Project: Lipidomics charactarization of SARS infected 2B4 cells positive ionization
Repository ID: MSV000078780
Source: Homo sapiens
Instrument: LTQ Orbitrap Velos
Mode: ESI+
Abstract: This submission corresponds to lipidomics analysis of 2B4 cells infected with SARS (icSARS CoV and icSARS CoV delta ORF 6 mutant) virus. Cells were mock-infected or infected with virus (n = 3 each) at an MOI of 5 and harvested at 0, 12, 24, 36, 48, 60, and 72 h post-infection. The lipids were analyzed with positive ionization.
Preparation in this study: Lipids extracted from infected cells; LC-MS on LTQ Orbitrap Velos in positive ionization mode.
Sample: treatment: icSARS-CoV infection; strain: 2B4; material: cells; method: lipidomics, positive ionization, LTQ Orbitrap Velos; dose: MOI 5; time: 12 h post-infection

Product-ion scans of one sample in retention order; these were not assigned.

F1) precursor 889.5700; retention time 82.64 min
629.554=999
758.704=434
603.688=300
804.661=254
772.728=220
505.203=183
627.563=180
283.020=179
606.591=167
284.037=161
871.899=155
647.707=150
628.589=141
871.178=133
285.084=120
604.629=102
788.701=86
589.717=83
774.514=80
586.248=76
506.171=74
617.519=67

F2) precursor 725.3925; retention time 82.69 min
666.575=999
364.245=942
365.335=854
707.654=690
351.398=493
362.329=323
708.540=237
627.638=169
361.369=138
682.584=134
340.067=101
333.408=78
717.273=67
672.591=58
601.421=54
584.543=41
299.732=41
455.164=32
517.435=31
296.233=30

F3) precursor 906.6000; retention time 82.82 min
605.668=999
821.683=564
607.642=329
646.521=299
889.798=268
633.471=235
604.759=234
606.869=220
650.700=150
747.629=138
816.139=122
579.517=112
888.844=107
782.625=99
635.801=98
286.855=95
283.017=90
819.671=82
840.613=81
664.512=80
784.730=77
870.784=69

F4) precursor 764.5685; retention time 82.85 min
623.646=999
378.304=379
493.547=340
184.077=279
747.738=231
579.627=188
746.701=162
705.543=114
185.191=102
508.181=85
549.537=82
694.773=76
640.698=71
339.269=70
744.605=69
609.491=68
628.561=67
704.374=67
186.099=66
593.567=60
387.281=59
356.412=59

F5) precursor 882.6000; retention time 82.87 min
622.612=999
599.559=634
581.729=538
865.563=477
600.526=467
580.660=463
283.139=404
797.659=326
625.612=326
623.603=259
621.606=257
864.402=250
609.723=226
286.982=219
795.561=194
626.510=130
597.600=122
527.400=114
723.212=109
637.781=105
724.640=95
826.674=93

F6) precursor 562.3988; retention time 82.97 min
544.403=999
280.227=599
236.211=375
554.427=265
461.114=244
489.396=229
532.392=198
545.479=179
252.242=167
366.870=144
399.097=144
247.268=141
197.195=139
305.247=132
526.428=127
419.429=126
400.404=115
439.335=114
520.575=114
239.203=112
535.254=111
508.215=107

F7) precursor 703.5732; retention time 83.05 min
184.023=999
685.592=270
364.265=110
365.202=109
340.295=56
605.596=44
686.446=42
339.358=38

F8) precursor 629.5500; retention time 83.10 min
341.294=999
342.303=358
343.303=273
345.263=203
271.202=107
289.286=87
203.131=40
267.225=37
327.279=34
611.559=32
163.208=32
612.635=31

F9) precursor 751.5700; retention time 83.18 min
391.362=999
733.564=971
364.271=928
365.322=681
390.338=615
627.660=347
388.302=340
392.399=320
393.289=281
610.670=273
708.652=238
387.341=228
277.345=195
715.722=148
362.250=143
359.368=127
734.575=124
709.587=102
605.667=94
615.895=88
625.051=84
361.388=82

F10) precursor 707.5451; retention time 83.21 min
184.052=999
689.674=348
185.043=239
647.678=135
581.374=129
592.503=128
561.706=127
451.458=119
690.702=105
186.110=92
580.534=81
583.672=74
582.665=71
661.436=68
496.456=64
413.165=44
622.778=43
493.221=43
313.282=41
385.366=40
338.266=40
422.357=39

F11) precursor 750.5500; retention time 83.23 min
364.303=999
390.250=967
387.245=501
732.583=453
392.288=323
609.615=203
361.350=155
365.297=99
707.588=91
359.330=73
626.698=31

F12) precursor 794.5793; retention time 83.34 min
653.621=999
523.537=769
184.008=476
794.576=461
521.427=393
549.578=376
735.566=234
777.342=213
457.266=197
495.474=142
535.550=121
551.537=100
459.357=85
537.827=84
736.605=82
577.603=74
680.290=66
614.807=63
522.571=58
509.488=57
439.340=50
550.697=50

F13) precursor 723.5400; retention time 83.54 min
599.554=999
364.387=404
706.630=391
664.584=375
705.564=270
365.342=246
608.486=199
597.495=165
625.537=162
723.545=138
596.293=110
607.517=100
663.874=89
184.084=84
561.128=79
299.050=73
360.376=72
495.678=70
681.588=61
600.518=60
578.730=57
400.172=55

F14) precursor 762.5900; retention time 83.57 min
184.080=999
577.608=420
185.020=191
186.002=128
744.466=68
378.237=39
745.663=38

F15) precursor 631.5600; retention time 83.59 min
341.333=999
342.331=348
347.290=271
343.291=262
613.549=180
291.309=135
614.604=107
497.337=89
557.648=84
346.332=81
273.250=80
293.366=80
249.210=69
575.532=67
264.272=66
349.359=58
268.320=54
595.906=52
271.325=44
161.173=43
571.406=42
325.237=40

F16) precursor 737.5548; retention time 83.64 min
263.182=999
663.552=240
601.868=209
613.438=179
475.386=165
719.602=147
565.598=117
602.949=116
694.618=111
378.339=110
455.466=107
439.426=103
419.204=98
303.255=95
264.072=90
591.757=84
527.425=83
355.423=78
681.452=75
596.852=74
677.659=69
155.082=67

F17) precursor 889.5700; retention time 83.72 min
629.631=999
758.593=745
283.007=607
505.326=523
590.595=323
804.655=245
628.719=219
604.541=214
607.638=203
618.658=189
284.041=177
872.723=151
871.611=128
285.094=118
599.675=111
287.071=106
606.712=94
627.506=74
829.872=70
289.014=69
750.968=64
363.339=62

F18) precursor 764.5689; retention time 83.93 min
623.598=999
493.529=426
378.356=401
184.084=382
629.375=331
705.434=245
404.347=228
691.214=205
505.328=199
747.182=176
746.484=172
679.530=165
721.563=148
521.569=144
475.252=132
602.760=130
647.570=110
605.672=110
624.556=106
492.355=105
295.269=103
636.187=102

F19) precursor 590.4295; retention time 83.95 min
573.399=999
572.532=135
530.384=118
581.385=65
518.877=60
555.434=59
321.394=51
309.288=47
531.594=44
511.277=40
344.713=38
528.389=35
503.446=33

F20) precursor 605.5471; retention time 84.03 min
605.541=999
265.199=456
267.198=173
321.268=106
247.202=89
531.638=75
266.265=50
341.331=50
549.555=33
249.195=31
137.055=31
135.011=29
323.334=24
153.112=24
149.113=23
165.142=23
151.102=22
325.252=20
587.680=19
268.136=17
163.101=17
303.306=17

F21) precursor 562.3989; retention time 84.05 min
544.595=999
279.305=360
545.397=277
526.317=147
237.182=118
491.193=112
546.541=97
361.389=91
527.251=88
231.160=84
280.253=80
463.465=78
460.309=77
137.100=68
464.349=67
370.341=66
475.394=64
493.377=63
535.313=58
502.440=58
425.853=54
323.307=54

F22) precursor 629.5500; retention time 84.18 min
341.269=999
342.292=384
343.320=190
345.247=187
271.258=72
267.269=71
555.581=53
289.308=36

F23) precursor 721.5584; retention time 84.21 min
595.401=999
606.493=599
184.057=308
661.536=289
704.565=167
184.962=167
597.562=128
703.446=88
469.298=77
580.861=75
596.453=57
581.885=55
662.175=48
342.298=46
439.538=45
461.414=41
624.597=35
680.074=34

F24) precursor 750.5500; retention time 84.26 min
364.212=999
390.250=594
732.561=466
392.433=247
387.327=230
361.310=196
609.634=88
365.024=77
626.577=46
707.722=40
627.530=32
694.734=31
366.129=31

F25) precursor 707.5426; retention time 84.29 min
184.020=999
581.370=205
185.049=170
583.532=142
689.576=132
674.934=127
580.435=80
633.543=69
647.645=59
592.771=59
450.442=49
690.679=49
609.533=48
561.673=48
393.436=41
186.029=37
606.473=37
457.418=37
485.841=35
439.390=35

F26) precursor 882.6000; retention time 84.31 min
622.570=999
580.637=717
599.673=571
865.867=483
626.728=441
600.586=411
623.668=325
864.650=317
287.052=276
608.569=233
625.621=230
283.001=218
621.653=213
609.530=197
288.075=193
305.844=191
581.665=178
601.445=173
628.622=152
526.249=151
579.531=147
611.757=146

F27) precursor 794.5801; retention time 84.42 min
653.657=999
523.594=883
735.653=537
521.468=508
184.052=487
549.571=435
459.298=287
457.323=276
777.688=218
776.678=165
537.685=149
509.592=146
507.604=110
551.589=101
736.790=90
644.951=87
679.633=83
614.697=82
483.325=66
535.588=62
613.845=60
463.289=58

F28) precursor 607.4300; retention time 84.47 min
551.307=999
266.215=190
267.297=141
598.651=113
495.349=92
322.273=87
532.631=60
589.706=51
248.259=45
279.271=42
552.439=41
247.176=41
268.123=36
548.597=36
599.599=33
137.089=32

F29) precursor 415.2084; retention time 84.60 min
119.019=999
295.067=246
127.049=121
397.271=81
279.194=60
133.033=55
277.131=40
91.054=31

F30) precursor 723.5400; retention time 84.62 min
599.593=999
706.514=290
664.587=192
625.655=190
597.431=101
249.126=93
365.381=88
596.475=76
680.572=66
686.100=62
362.376=59
608.533=57
463.359=54
613.934=50
600.596=50
705.497=50
231.254=47
521.480=47
467.311=46
360.340=44
364.278=43
678.455=43

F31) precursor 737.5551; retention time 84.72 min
263.292=999
719.613=397
695.247=193
399.263=156
301.164=140
699.697=136
663.595=126
583.314=123
591.730=118
245.258=114
185.116=105
417.476=98
475.299=95
625.651=87
720.402=84
597.586=83
682.402=78
184.030=67
455.253=65
679.589=64
251.204=63
445.363=63

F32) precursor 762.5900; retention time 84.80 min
184.011=999
577.520=369
185.080=267
186.091=92
719.590=65
744.476=55
621.639=36

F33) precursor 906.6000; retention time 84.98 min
821.580=999
605.594=723
646.588=546
604.486=428
889.884=401
607.699=339
283.081=240
579.500=226
633.640=213
287.015=194
606.664=179
881.691=161
623.402=153
822.230=149
288.277=132
761.920=124
823.815=119
770.277=113
650.421=108
747.621=107
577.444=88
784.603=87

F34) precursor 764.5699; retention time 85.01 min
623.482=999
184.052=376
521.577=201
579.573=195
493.545=151
185.104=125
746.696=121
705.593=109
747.697=107
578.842=93
508.685=77
613.512=76
721.509=75
605.726=72
269.210=71
378.308=65
674.545=62
675.490=59
618.657=56
633.125=55
645.857=52
628.982=50

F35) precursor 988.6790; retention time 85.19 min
689.770=999
689.047=333
970.233=304
941.921=298
655.566=274
577.640=205
633.667=195
971.979=128
903.572=108
708.599=91
971.050=87
627.686=78
858.138=63
857.519=50
629.595=47

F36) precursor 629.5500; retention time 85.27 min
341.290=999
342.270=429
345.276=258
343.288=234
271.300=80
267.279=55
289.268=39
612.670=37
555.571=37
203.234=36
175.187=35

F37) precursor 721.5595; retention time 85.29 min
595.437=999
184.103=484
606.525=456
661.553=387
704.594=309
703.707=204
597.551=149
592.504=144
580.323=124
596.345=124
185.113=97
605.847=71
598.442=64
494.442=40
609.666=39
536.573=38
437.228=35
469.288=31

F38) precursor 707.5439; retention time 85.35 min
184.021=999
185.042=367
689.711=236
584.453=148
592.450=124
685.553=113
581.482=102
186.006=97
583.578=88
647.731=87
476.830=80
541.618=69
678.539=66
455.419=63
580.568=57
566.667=55
523.571=47
451.451=42
267.333=41
620.684=41
690.585=38

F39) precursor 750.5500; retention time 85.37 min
364.235=999
390.271=704
392.338=291
387.305=269
732.669=222
361.355=145
609.561=119
707.625=85
365.282=81
359.350=59
731.996=40
386.338=33
750.559=33
663.594=31

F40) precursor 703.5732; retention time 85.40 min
184.005=999
364.335=154
685.548=128
695.075=87
365.395=80
605.543=61
421.765=31

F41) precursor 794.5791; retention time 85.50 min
653.565=999
523.504=747
735.660=526
184.028=462
549.550=381
777.816=248
521.505=235
535.503=201
495.463=168
551.457=141
537.557=140
459.399=131
437.264=116
457.382=108
776.679=104
464.272=83
614.626=68
483.172=55
418.953=55
663.030=51
507.477=46
679.858=40

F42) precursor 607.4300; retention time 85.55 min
551.382=999
265.258=213
266.230=209
598.749=178
322.316=86
589.448=68
495.330=63
321.329=56
247.296=50
552.398=44
137.176=38

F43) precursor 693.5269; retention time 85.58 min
240.795=999
386.136=865
184.095=723
173.054=540
676.796=378
675.846=340
502.849=306
636.642=301
485.176=246
650.413=245
521.638=243
578.450=237
185.081=219
219.218=214
232.229=202
231.224=200
254.221=199
552.606=199
369.192=176
300.265=171
250.139=151
383.236=151

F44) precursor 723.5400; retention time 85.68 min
599.563=999
625.550=449
706.551=379
364.376=270
705.524=219
664.527=217
365.306=198
714.755=195
249.251=123
359.376=110
680.435=105
608.577=105
241.220=88
577.620=84
386.770=79
360.245=77
452.417=76
596.105=74
699.771=70
597.514=63
690.569=60
686.607=57

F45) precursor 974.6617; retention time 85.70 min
655.599=999
892.612=509
627.527=465
701.805=289
763.512=277
889.517=242
957.966=234
956.632=224
673.847=221
661.712=203
873.871=197
677.627=192
369.362=185
615.686=181
687.837=172
623.802=165
675.737=151
869.625=150
576.616=144
843.468=136
812.589=133
914.804=127

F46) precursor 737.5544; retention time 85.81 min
263.238=999
378.294=190
719.626=178
601.787=173
663.534=146
457.513=125
475.369=114
519.448=111
184.175=104
583.860=103
455.238=102
597.363=101
720.611=101
591.569=99
261.197=87
702.176=87
211.161=72
154.976=68
441.240=65
639.678=65
319.164=62
440.340=62

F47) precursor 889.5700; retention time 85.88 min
629.560=999
758.610=926
872.655=571
283.076=407
505.380=297
628.676=278
871.510=228
627.653=206
772.738=181
284.051=170
590.594=144
589.558=134
605.417=123
603.472=117
647.621=110
802.422=110
342.265=107
815.802=101
753.807=100
854.913=96
285.103=95
607.686=91

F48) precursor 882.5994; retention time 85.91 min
622.587=999
286.980=508
623.625=467
599.628=257
797.615=238
600.593=227
608.419=218
580.644=183
581.579=179
579.668=175
609.436=160
795.583=146
621.623=145
283.108=139
625.732=128
603.776=112
864.148=110
444.310=102
864.958=99
847.899=94
626.567=91
563.648=90

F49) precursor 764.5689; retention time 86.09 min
623.555=999
493.535=429
746.475=305
387.249=283
721.561=210
747.332=189
184.009=174
521.526=166
507.388=141
437.175=139
177.094=135
465.554=135
378.300=124
579.649=122
618.882=118
718.541=110
375.166=103
624.207=99
705.689=86
466.331=79
429.282=78
654.607=78

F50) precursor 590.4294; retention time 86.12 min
573.416=999
572.785=115
177.142=55
459.401=54
530.691=51
313.321=38
235.169=32
442.176=32
354.252=31

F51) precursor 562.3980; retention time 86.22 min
544.502=999
527.546=441
545.322=211
279.243=210
553.894=195
485.572=166
305.300=166
450.344=143
252.294=138
426.012=134
415.341=110
339.239=107
502.689=106
337.268=104
475.086=101
380.282=101
307.280=87
127.023=67
257.125=65
399.199=65
281.309=56
265.003=56

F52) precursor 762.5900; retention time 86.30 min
184.040=999
577.585=306
184.970=213
621.603=80
719.697=65
727.846=44
475.350=35
186.033=35
745.464=35
356.145=34
703.356=33

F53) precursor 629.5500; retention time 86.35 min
341.272=999
342.303=464
345.262=280
343.266=241
271.226=105
289.293=78
267.263=48
203.088=43
327.295=43
187.177=37
189.139=37
395.335=36
175.159=35
346.255=34
612.471=33
163.099=30

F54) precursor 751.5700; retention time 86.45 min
365.274=999
733.658=730
364.205=596
390.226=455
391.234=452
392.332=271
388.275=255
387.361=216
359.376=209
361.045=173
610.647=163
708.585=148
438.140=88
709.582=82
653.628=80
615.533=79
472.953=76
327.690=76
184.019=73
648.344=73
466.288=70
736.048=67

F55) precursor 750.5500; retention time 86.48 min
364.243=999
390.356=678
387.348=400
732.572=360
392.416=273
361.316=167
609.587=88
365.344=42
626.703=40
366.259=37
266.334=34
707.597=32
613.567=31

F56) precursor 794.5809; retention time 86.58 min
523.493=999
653.665=731
183.977=410
549.557=355
735.627=321
521.409=300
777.696=190
535.420=184
457.306=138
459.271=126
776.752=124
537.561=84
577.600=83
551.586=73
495.485=70
509.519=60
538.442=55
199.021=45
438.237=45
563.570=44
622.679=42
752.591=41

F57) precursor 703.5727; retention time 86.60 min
184.027=999
685.559=174
365.321=145
364.328=108
605.580=49
339.371=31

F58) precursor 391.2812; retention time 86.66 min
261.139=999
279.227=980
148.963=927
113.154=537
195.110=291
373.296=245
177.115=136
347.378=116
167.046=107
355.375=98
331.169=97
367.764=92
374.261=82
333.285=66
125.007=58
253.159=41
310.109=34
96.060=31
265.186=31

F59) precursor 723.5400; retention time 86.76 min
599.597=999
664.659=447
706.526=354
723.537=331
608.554=171
625.633=160
364.378=93
365.279=92
607.336=85
600.446=84
681.270=75
705.608=73
249.277=65
328.765=65
233.142=63
485.425=59
597.641=58
269.220=49
396.304=45
451.535=45
662.503=45
716.836=43

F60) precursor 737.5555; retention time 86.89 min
263.267=999
663.397=261
475.436=225
719.883=223
611.496=206
601.589=144
519.432=126
614.429=120
437.430=96
636.308=92
591.625=90
613.533=85
608.481=82
639.456=69
419.220=66
602.604=61
375.254=58
493.358=57
566.532=55
485.352=54
487.020=53
187.068=47

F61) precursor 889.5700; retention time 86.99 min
629.522=999
758.601=739
505.329=617
804.700=440
283.083=293
772.663=292
589.577=229
283.942=221
871.771=220
590.629=169
583.467=130
284.996=120
628.541=118
788.621=115
617.751=110
627.520=109
607.563=104
524.609=101
487.382=87
445.146=80
872.796=70
555.485=65

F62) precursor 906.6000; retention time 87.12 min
821.612=999
605.680=958
889.775=623
606.622=458
633.681=311
579.687=215
607.619=212
650.944=208
604.656=192
770.821=175
283.116=168
747.788=165
482.360=161
287.035=138
890.517=135
577.770=134
301.253=132
888.907=127
819.732=119
862.554=114
578.538=110
634.794=99

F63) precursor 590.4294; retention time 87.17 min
573.381=999
572.499=183
545.314=51
530.355=47
255.259=38
574.037=38
450.670=31
555.548=31
405.440=30
